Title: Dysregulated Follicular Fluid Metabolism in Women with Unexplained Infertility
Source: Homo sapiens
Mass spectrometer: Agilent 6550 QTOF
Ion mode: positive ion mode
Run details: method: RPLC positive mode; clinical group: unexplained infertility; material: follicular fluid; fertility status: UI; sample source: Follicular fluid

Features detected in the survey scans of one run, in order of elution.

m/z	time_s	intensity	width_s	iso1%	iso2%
122.0459	14	6.1e2	13	-	-
235.0714	14	6.0e2	10	-	-
148.0676	15	4.2e2	16	-	-
143.9573	15	3.5e2	38	-	-
314.7699	15	3.5e2	11	-	-
482.6316	15	2.8e2	11	-	-
316.9669	16	5.8e2	44	-	-
197.1157	16	4.1e2	24	-	-
254.8195	16	3.2e2	13	-	-
156.0996	16	3.2e2	12	-	-
167.0095	20	3.5e2	15	-	-
163.1093	22	3.7e2	9	-	-
103.9534	22	3.5e2	21	-	-
141.0364	23	8.1e2	9	-	-
214.0472	23	4.5e2	10	-	-
542.5868	23	3.2e2	24	-	-
197.0761	24	6.3e2	41	-	-
249.1078	24	4.2e2	13	-	-
122.5061	24	3.4e2	16	-	-
238.0966	24	2.8e2	13	-	-
197.0282	27	1.1e3	49	-	-
128.5559	27	4.1e2	12	-	-
120.0292	27	3.6e2	32	-	-
170.0195	27	3.4e2	11	-	-
204.0622	27	3.3e2	16	-	-
186.0176	27	2.5e2	12	-	-
195.0976	28	5.9e2	37	-	-
131.0482	28	4.4e2	34	-	-
231.0851	28	3.6e2	19	-	-
128.9604	28	3.3e2	17	-	-
205.0330	28	3.3e2	13	-	-
178.9910	28	3.3e2	19	-	-
157.0951	28	3.0e2	18	-	-
136.9926	31	5.8e2	14	-	-
275.0073	31	4.6e2	37	-	-
106.0843	31	2.7e2	15	-	-
242.8686	31	2.6e2	15	-	-
102.0533	32	5.3e2	41	-	-
146.0252	32	4.4e2	32	-	-
190.1217	32	4.1e2	10	-	-
334.9067	32	3.5e2	44	-	-
293.2397	32	2.8e2	30	-	-
536.5696	32	2.8e2	15	-	-
120.0896	33	6.6e2	13	-	-
132.1189	33	5.7e2	19	-	-
189.0617	33	4.8e2	15	-	-
267.0750	33	4.5e2	9	-	-
233.1130	33	4.4e2	20	-	-
166.0512	33	4.3e2	19	-	-
484.6300	33	3.4e2	14	-	-
169.1188	33	3.1e2	15	-	-
240.0489	34	7.2e2	13	-	-
256.9677	34	4.6e2	37	-	-
129.9694	34	3.7e2	15	-	-
239.1456	34	3.5e2	17	-	-
169.0126	34	3.0e2	20	-	-
222.1097	36	8.7e2	30	-	-
208.1297	36	6.6e2	25	-	-
249.9769	36	4.4e2	12	-	-
211.0825	36	3.9e2	8	-	-
215.0169	36	3.7e2	12	-	-
269.0594	36	3.5e2	12	-	-
297.2374	36	3.4e2	12	-	-
334.0198	36	3.3e2	14	-	-
181.0597	37	8.2e2	11	-	-
167.0680	37	6.0e2	46	-	-
117.0683	37	5.2e2	24	-	-
235.1279	37	3.8e2	12	-	-
287.0473	37	3.4e2	7	-	-
362.6962	37	3.3e2	17	-	-
249.1078	37	2.9e2	15	-	-
107.0243	40	5.0e2	20	-	-
281.0887	40	4.5e2	41	-	-
236.1249	40	4.3e2	19	-	-
120.0845	43	8.1e2	10	-	-
223.1282	43	4.6e2	15	-	-
163.1086	43	3.8e2	17	-	-
357.0552	43	3.6e2	24	-	-
240.0237	45	7.2e2	44	-	-
160.0006	45	5.1e2	19	-	-
178.1044	45	4.4e2	21	-	-
128.1047	45	3.9e2	29	-	-
312.3211	45	3.8e2	16	-	-
149.9405	45	3.7e2	11	-	-
221.0222	45	3.3e2	14	-	-
253.0987	45	2.7e2	16	-	-
181.0634	46	8.1e2	23	-	-
360.6983	46	4.1e2	20	-	-
166.0490	47	5.4e2	23	-	-
267.0790	47	5.2e2	23	-	-
282.0789	47	4.2e2	24	-	-
476.6134	47	4.2e2	28	-	-
207.0582	47	3.9e2	14	-	-
300.9608	47	3.3e2	6	-	-
434.8532	47	2.6e2	11	-	-
134.0584	48	6.8e2	41	-	-
259.0533	48	6.0e2	16	-	-
209.1138	48	5.1e2	22	-	-
160.0935	48	5.1e2	20	-	-
181.1196	48	4.1e2	32	-	-
227.0128	48	3.7e2	23	-	-
255.1558	48	3.0e2	17	-	-
133.0988	49	7.0e2	32	-	-
200.0887	49	6.6e2	30	-	-
183.9108	50	4.3e2	17	-	-
229.0648	55	6.1e2	43	-	-
148.0944	55	4.6e2	33	-	-
141.0494	60	1.6e4	17	-	-
184.0250	60	1.6e4	21	-	-
157.0146	60	1.6e4	9	-	-
136.5635	60	1.5e4	17	-	-
125.9839	60	1.5e4	21	-	-
171.0170	60	1.3e4	21	-	-
156.0307	60	1.2e4	21	-	-
199.9972	60	1.1e4	21	-	-
128.0562	60	9.0e3	13	-	-
198.0938	60	8.2e3	21	-	-
172.9867	60	7.0e3	9	-	-
128.9977	60	7.0e3	21	-	-
154.9874	60	6.9e3	9	-	-
187.0016	60	5.5e3	9	-	-
146.9923	60	5.5e3	9	-	-
144.9949	60	5.3e3	13	-	-
189.0183	60	3.7e3	21	-	-
133.9689	60	3.6e3	9	-	-
215.0557	60	3.3e3	9	-	-
139.0157	60	1.9e3	13	-	-
259.0809	60	1.9e3	13	-	-
181.0802	60	1.8e3	9	-	-
231.0497	60	1.6e3	13	-	-
256.8168	64	7.2e3	21	-	-
254.8201	64	4.8e3	17	-	-
205.0644	68	1.6e4	21	-	-
217.0649	68	8.3e3	18	-	-
159.9652	68	4.0e3	12	-	-
101.1058	68	3.5e3	12	-	-
219.0230	68	3.2e3	25	-	-
251.1563	68	2.5e3	21	-	-
335.0930	68	1.1e3	28	-	-
143.1518	72	1.4e4	12	-	-
150.0744	72	1.4e4	17	-	-
106.0844	72	1.2e4	12	-	-
162.0478	72	1.2e4	17	-	-
203.0049	72	1.0e4	12	-	-
125.0689	72	7.4e3	12	-	-
164.9272	72	6.0e3	25	-	-
261.1263	72	4.6e3	33	-	-
245.0955	72	3.7e3	44	-	-
112.1104	72	3.6e3	12	-	-
161.0171	72	3.2e3	16	-	-
140.0661	72	3.0e3	24	-	-
171.1091	72	2.8e3	45	-	-
185.0384	72	1.6e3	41	-	-
268.1004	72	1.4e3	44	-	-
236.9954	72	1.1e3	23	-	-
249.0573	75	1.4e4	17	-	-
175.1156	75	1.3e4	17	-	-
227.0761	75	1.1e4	20	-	-
113.0799	75	1.0e4	20	-	-
150.0559	75	9.2e3	13	-	-
156.0741	75	9.1e3	20	-	-
133.0296	75	7.6e3	13	-	-
139.0493	75	7.1e3	40	-	-
147.0748	75	6.6e3	20	-	-
110.0691	75	5.8e3	17	-	-
144.9904	75	5.5e3	13	-	-
131.0480	75	4.5e3	20	-	-
182.0781	75	4.5e3	12	-	-
262.1256	75	2.3e3	13	-	-
243.1163	75	1.9e3	29	-	-
147.1109	75	1.9e3	29	-	-
141.0995	75	1.8e3	25	-	-
289.2442	75	1.7e3	13	-	-
142.9454	75	1.6e3	21	-	-
134.1149	75	1.5e3	48	-	-
285.1280	75	1.4e3	33	-	-
428.1193	75	1.0e3	16	-	-
160.9639	75	1.0e3	17	-	-
196.0936	75	9.4e2	29	-	-
205.0940	80	1.6e4	29	16	-
118.0631	80	1.5e4	29	-	-
154.0947	80	1.2e4	29	-	-
160.0336	80	1.2e4	13	-	-
157.0447	80	1.2e4	16	-	-
146.0577	80	1.1e4	33	-	-
121.0379	80	1.1e4	29	10	-
185.1123	80	9.8e3	16	-	-
271.1111	80	9.4e3	16	18	-
157.0801	80	9.1e3	20	-	-
321.1262	80	8.9e3	25	23	-
144.0781	80	8.2e3	25	18	-
258.1660	80	6.6e3	16	-	-
171.0604	80	6.4e3	25	-	-
129.0636	80	5.0e3	20	-	-
337.1194	80	4.5e3	13	-	-
312.0928	80	4.4e3	17	-	-
149.0575	80	4.3e3	20	-	-
334.0748	80	4.0e3	13	-	-
170.0571	80	3.4e3	33	-	-
209.0870	80	3.1e3	33	-	-
